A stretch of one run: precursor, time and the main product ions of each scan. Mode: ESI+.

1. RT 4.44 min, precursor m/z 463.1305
n	ProductMz	Intensity
1	73.046	121
2	147.065	16
3	149.045	148
4	191.001	12
5	207.032	257
6	223.063	808
7	224.064	26
8	265.019	20
9	266.999	125
10	281.051	999
11	282.051	35
12	297.082	49
13	341.018	50
14	355.070	235
15	356.071	15
16	371.101	11

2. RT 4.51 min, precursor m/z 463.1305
n	ProductMz	Intensity
1	73.046	40
2	132.964	25
3	133.013	20
4	149.044	185
5	167.057	144
6	171.078	25
7	207.033	94
8	223.063	999
9	223.136	30
10	223.190	21
11	224.062	40
12	225.107	14
13	225.829	13
14	266.999	24
15	281.051	494
16	281.115	21
17	281.144	15
18	281.695	18
19	282.050	70
20	297.082	588
21	297.162	16
22	298.078	21
23	331.187	37
24	341.013	58
25	352.354	12
26	355.071	438
27	355.158	12
28	356.069	45
29	371.100	601
30	372.098	26
31	391.192	14
32	429.088	56
33	429.901	12
34	445.114	27

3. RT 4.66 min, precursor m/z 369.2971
n	ProductMz	Intensity
1	147.023	999
2	147.047	195
3	147.081	83
4	147.100	34
5	173.809	69
6	222.804	659

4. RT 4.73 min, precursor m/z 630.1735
n	ProductMz	Intensity
1	73.047	15
2	151.022	13
3	223.064	588
4	223.139	19
5	225.043	62
6	281.052	390
7	282.055	15
8	297.084	518
9	297.166	15
10	297.192	13
11	298.086	13
12	299.063	182
13	316.096	10
14	355.071	674
15	355.168	29
16	355.240	11
17	355.734	15
18	356.071	66
19	371.101	999
20	371.200	26
21	371.245	10
22	372.101	48
23	373.031	10
24	373.080	112
25	373.237	17
26	374.080	11
27	429.090	319
28	429.196	10
29	430.090	20
30	445.119	97
31	447.100	227
32	448.099	47
33	571.218	12
34	595.136	136
35	596.136	15
36	613.145	15

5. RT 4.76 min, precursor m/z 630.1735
n	ProductMz	Intensity
1	198.026	23
2	223.063	660
3	223.135	16
4	224.067	37
5	225.042	76
6	281.051	406
7	281.227	13
8	282.050	27
9	283.026	15
10	297.082	807
11	297.165	22
12	297.369	13
13	298.082	19
14	299.061	112
15	355.070	731
16	355.169	18
17	355.393	21
18	355.978	16
19	356.070	38
20	371.053	21
21	371.101	999
22	371.199	36
23	372.100	143
24	373.081	133
25	389.117	16
26	429.090	330
27	445.118	83
28	447.099	157
29	448.099	24
30	452.316	28
31	521.120	13
32	567.078	18
33	595.138	203
34	595.362	15
35	596.139	47
36	613.148	16

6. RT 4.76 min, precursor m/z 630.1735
n	ProductMz	Intensity
1	45.014	11
2	45.033	14
3	73.046	534
4	73.088	16
5	121.100	11
6	147.064	57
7	207.032	498
8	207.086	12
9	207.104	13
10	208.030	46
11	223.063	346
12	223.140	10
13	223.154	16
14	224.063	38
15	265.019	51
16	266.999	495
17	267.061	15
18	267.999	51
19	281.051	999
20	281.117	34
21	282.051	59
22	282.287	11
23	340.036	20
24	341.018	132
25	342.021	27
26	355.069	370
27	356.070	50
28	396.405	12
29	400.985	17
30	429.091	38
31	483.204	12
32	525.129	11
33	606.893	11

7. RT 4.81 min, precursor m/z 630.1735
n	ProductMz	Intensity
1	73.045	25
2	87.044	32
3	101.071	45
4	223.064	466
5	223.121	27
6	224.067	35
7	225.042	173
8	241.070	27
9	267.002	25
10	281.050	193
11	297.084	461
12	299.061	124
13	300.059	27
14	341.021	34
15	355.070	983
16	355.160	24
17	371.102	999
18	371.200	25
19	371.352	25
20	371.937	20
21	372.101	158
22	373.082	112
23	389.111	34
24	391.087	29
25	429.089	304
26	445.119	191
27	446.121	26
28	446.855	22
29	447.067	20
30	447.098	169
31	484.728	31
32	505.089	33
33	595.136	154
34	596.133	62
35	612.467	33
36	630.174	82

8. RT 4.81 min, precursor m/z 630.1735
n	ProductMz	Intensity
1	73.047	60
2	149.044	16
3	151.024	15
4	214.115	13
5	223.064	244
6	223.111	12
7	225.044	43
8	267.001	57
9	281.051	168
10	282.051	12
11	297.082	112
12	298.082	14
13	355.070	999
14	355.142	34
15	355.189	12
16	356.070	102
17	371.101	184
18	372.119	18
19	416.256	26
20	429.089	210
21	430.091	15
22	445.118	18
23	612.211	11

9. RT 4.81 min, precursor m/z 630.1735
n	ProductMz	Intensity
1	73.047	930
2	73.088	28
3	73.100	21
4	89.058	19
5	90.063	55
6	147.065	155
7	149.045	55
8	171.081	19
9	190.998	17
10	205.016	29
11	207.033	392
12	209.011	22
13	222.936	27
14	223.064	209
15	224.067	30
16	250.969	41
17	265.020	34
18	266.999	999
19	267.080	21
20	268.001	38
21	268.020	22
22	281.050	532
23	282.049	73
24	282.891	15
25	326.968	18
26	339.039	18
27	341.019	268
28	342.022	59
29	355.069	671
30	355.137	25
31	356.074	40
32	371.103	21
33	400.989	21
34	403.995	16
35	429.088	33
36	472.909	28

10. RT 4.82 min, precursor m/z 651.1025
n	ProductMz	Intensity
1	227.124	5
2	242.930	13
3	275.162	5
4	453.298	14
5	541.749	6
6	553.386	18
7	575.362	6
8	610.319	23
9	634.282	27
10	647.292	8
11	647.370	5
12	648.768	9
13	651.103	999

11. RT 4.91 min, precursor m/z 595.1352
n	ProductMz	Intensity
1	137.096	107
2	223.062	252
3	281.051	636
4	281.139	18
5	281.353	29
6	282.053	49
7	295.796	13
8	297.083	999
9	297.172	31
10	297.717	17
11	298.349	15
12	299.054	80
13	355.069	456
14	355.765	28
15	356.066	43
16	356.107	15
17	357.310	15
18	367.190	39
19	371.100	85
20	372.925	27
21	415.672	41
22	422.806	107
23	450.235	63
24	455.216	24
25	505.087	73
26	506.083	19
27	535.364	17
28	549.175	48
29	553.257	33
30	554.259	135
31	554.573	18
32	555.054	24
33	585.722	32
34	586.893	64
35	591.487	17
36	595.136	86

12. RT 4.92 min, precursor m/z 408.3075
n	ProductMz	Intensity
1	81.019	437
2	94.025	64
3	108.042	23
4	137.083	62
5	150.089	214
6	151.095	79
7	164.105	28
8	164.823	34
9	186.221	399
10	187.224	220
11	188.087	19
12	188.177	13
13	192.136	54
14	195.123	334
15	206.153	87
16	220.167	128
17	221.175	999
18	221.250	21
19	222.179	75
20	249.052	23
21	250.178	434
22	250.261	18
23	250.294	32
24	265.974	39
25	266.173	256
26	266.259	16
27	278.208	32
28	284.861	15
29	333.220	15
30	362.304	178
31	362.403	13
32	367.151	58
33	406.294	180

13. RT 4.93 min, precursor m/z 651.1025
n	ProductMz	Intensity
1	97.100	79
2	184.073	999
3	184.146	27
4	184.888	818
5	184.955	29
6	184.982	42
7	267.117	356
8	411.875	22
9	427.236	141
10	427.341	148
11	427.377	48
12	491.365	656
13	491.474	51
14	491.504	23
15	573.480	596
16	644.477	238
17	644.521	32
18	644.558	16

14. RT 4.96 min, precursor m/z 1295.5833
n	ProductMz	Intensity
1	638.316	8
2	659.286	175
3	660.152	6
4	660.289	16
5	975.435	8
6	977.435	151
7	977.938	121
8	978.084	7
9	978.437	9
10	978.729	5
11	978.857	5
12	979.911	6
13	1137.834	7
14	1287.495	6
15	1295.584	999

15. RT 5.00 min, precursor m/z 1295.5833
n	ProductMz	Intensity
1	516.524	17
2	659.285	999
3	659.424	51
4	659.485	19
5	659.550	29
6	659.584	14
7	659.715	13
8	659.948	11
9	660.024	21
10	660.340	19
11	660.850	12
12	660.988	13
13	661.307	25
14	662.108	18
15	672.293	10
16	929.097	24
17	976.601	38
18	977.441	177
19	977.594	17
20	977.942	206
21	978.043	13
22	978.354	14
23	979.282	13
24	1230.550	20
25	1256.662	16
26	1295.587	901

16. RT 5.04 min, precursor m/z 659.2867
n	ProductMz	Intensity
1	141.072	190
2	141.136	6
3	195.887	31
4	280.961	81
5	407.295	69
6	407.365	7
7	447.277	37
8	450.476	19
9	469.119	49
10	491.247	24
11	506.091	92
12	536.236	55
13	536.287	6
14	597.709	205
15	597.811	21
16	597.867	13
17	598.348	41
18	625.302	97
19	625.329	41
20	627.276	41
21	654.925	53
22	659.294	999

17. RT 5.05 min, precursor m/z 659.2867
n	ProductMz	Intensity
1	46.065	244
2	221.113	83
3	271.284	72
4	306.278	73
5	313.157	84
6	345.206	104
7	398.073	9
8	415.249	62
9	415.313	6
10	459.269	52
11	460.285	52
12	485.377	91
13	519.376	32
14	538.148	50
15	543.365	182
16	543.425	12
17	543.481	6
18	560.735	20
19	609.886	74
20	609.935	11
21	619.297	46
22	627.283	131
23	627.416	8
24	641.097	50
25	655.136	58
26	659.287	999

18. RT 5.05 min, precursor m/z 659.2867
n	ProductMz	Intensity
1	45.033	894
2	45.066	63
3	74.031	166
4	133.086	440
5	133.108	70
6	233.912	181
7	303.197	160
8	355.071	74
9	417.330	139
10	417.363	53
11	434.205	100
12	472.185	136
13	475.210	127
14	516.925	80
15	516.993	17
16	553.350	50
17	563.222	305
18	569.055	96
19	573.368	208
20	573.399	50
21	596.632	37
22	625.480	256
23	659.293	999

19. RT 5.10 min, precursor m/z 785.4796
n	ProductMz	Intensity
1	79.054	15
2	491.263	24
3	506.155	11
4	535.282	14
5	566.398	5
6	568.321	6
7	605.453	5
8	612.316	6
9	781.562	7
10	785.481	999

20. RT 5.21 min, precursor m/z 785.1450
n	ProductMz	Intensity
1	373.097	10
2	579.431	6
3	720.769	11
4	732.144	14
5	739.605	7
6	781.960	8
7	782.364	11
8	785.146	999

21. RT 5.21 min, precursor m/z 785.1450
n	ProductMz	Intensity
1	117.089	11
2	184.075	8
3	375.093	8
4	425.395	7
5	507.256	12
6	525.346	8
7	613.030	6
8	665.561	9
9	739.036	5
10	767.401	7
11	785.146	999

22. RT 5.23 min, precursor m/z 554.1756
n	ProductMz	Intensity
1	73.047	69
2	207.032	34
3	223.064	483
4	223.119	21
5	224.064	19
6	265.021	11
7	266.999	53
8	267.996	14
9	281.052	275
10	282.049	22
11	297.085	55
12	341.018	32
13	355.071	999
14	355.163	34
15	355.191	12
16	356.070	47
17	371.101	443
18	372.102	24
19	415.041	11
20	429.089	18

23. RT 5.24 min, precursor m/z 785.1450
n	ProductMz	Intensity
1	60.044	13
2	102.089	10
3	583.106	12
4	632.293	10
5	727.921	7
6	780.495	8
7	780.524	7
8	780.792	7
9	783.268	5
10	785.146	999

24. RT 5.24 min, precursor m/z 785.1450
n	ProductMz	Intensity
1	184.071	7
2	326.216	6
3	393.209	13
4	412.108	8
5	420.282	9
6	426.171	6
7	429.088	7
8	507.286	9
9	636.347	6
10	648.335	8
11	684.198	5
12	722.252	8
13	754.316	14
14	771.521	14
15	780.389	6
16	785.146	999

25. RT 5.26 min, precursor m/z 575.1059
n	ProductMz	Intensity
1	171.098	49
2	311.257	39
3	359.394	11
4	441.478	27
5	573.447	6
6	575.102	999

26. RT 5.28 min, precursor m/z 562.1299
n	ProductMz	Intensity
1	76.045	185
2	76.069	11
3	123.116	200
4	123.147	26
5	286.049	85
6	303.143	93
7	321.164	143
8	321.255	7
9	361.069	240
10	361.111	22
11	516.323	349
12	516.380	36
13	516.425	11
14	529.473	13
15	534.574	93
16	534.622	16
17	562.128	999

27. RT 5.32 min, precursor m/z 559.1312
n	ProductMz	Intensity
1	54.985	310
2	55.002	49
3	73.046	249
4	74.049	282
5	85.062	345
6	85.963	80
7	86.974	302
8	87.008	21
9	88.076	557
10	131.001	728
11	131.023	114
12	211.841	127
13	223.050	665
14	225.056	46
15	232.119	58
16	269.703	81
17	285.039	169
18	323.228	999
19	323.275	75
20	323.326	29
21	324.224	576
22	325.229	501
23	325.300	27
24	325.325	25
25	325.961	30
26	327.219	320
27	327.279	14
28	461.826	80
29	520.004	42
30	559.131	430

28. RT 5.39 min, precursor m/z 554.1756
n	ProductMz	Intensity
1	73.047	74
2	147.064	20
3	207.033	81
4	223.064	400
5	223.138	11
6	224.063	23
7	266.998	118
8	268.980	16
9	281.051	274
10	282.051	29
11	297.081	102
12	341.020	37
13	355.070	999
14	355.140	26
15	355.246	13
16	355.683	17
17	355.762	10
18	356.070	89
19	371.102	345
20	372.104	19
21	429.089	48
22	503.109	22

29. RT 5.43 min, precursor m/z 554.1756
n	ProductMz	Intensity
1	73.047	141
2	87.045	25
3	102.091	56
4	135.841	11
5	155.972	52
6	207.030	19
7	223.064	750
8	223.137	20
9	266.997	215
10	267.081	14
11	267.173	22
12	281.050	383
13	297.080	56
14	327.285	25
15	341.017	157
16	354.907	20
17	355.069	999
18	355.136	22
19	355.199	30
20	355.690	25
21	355.819	13
22	355.846	15
23	356.068	83
24	356.427	23
25	356.781	20
26	371.099	552
27	372.101	54
28	372.755	11
29	429.090	72
30	436.208	20
31	445.160	22
32	503.109	10

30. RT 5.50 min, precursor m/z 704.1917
n	ProductMz	Intensity
1	223.064	352
2	225.045	65
3	281.051	160
4	297.083	201
5	299.061	153
6	300.065	12
7	315.092	37
8	355.070	464
9	356.074	10
10	371.101	999
11	371.173	22
12	372.059	15
13	372.102	71
14	373.081	62
15	389.111	56
16	398.417	14
17	429.090	310
18	429.731	16
19	430.092	23
20	445.121	159
21	446.121	19
22	447.098	323
23	448.102	16
24	519.133	18
25	521.117	29
26	525.359	17
27	669.157	84
28	671.387	13
29	704.194	130

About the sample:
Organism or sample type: Thapsia garganica
Preparation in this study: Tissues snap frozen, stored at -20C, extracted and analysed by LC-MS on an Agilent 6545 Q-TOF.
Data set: Thapsia Chemical Defense
Accession: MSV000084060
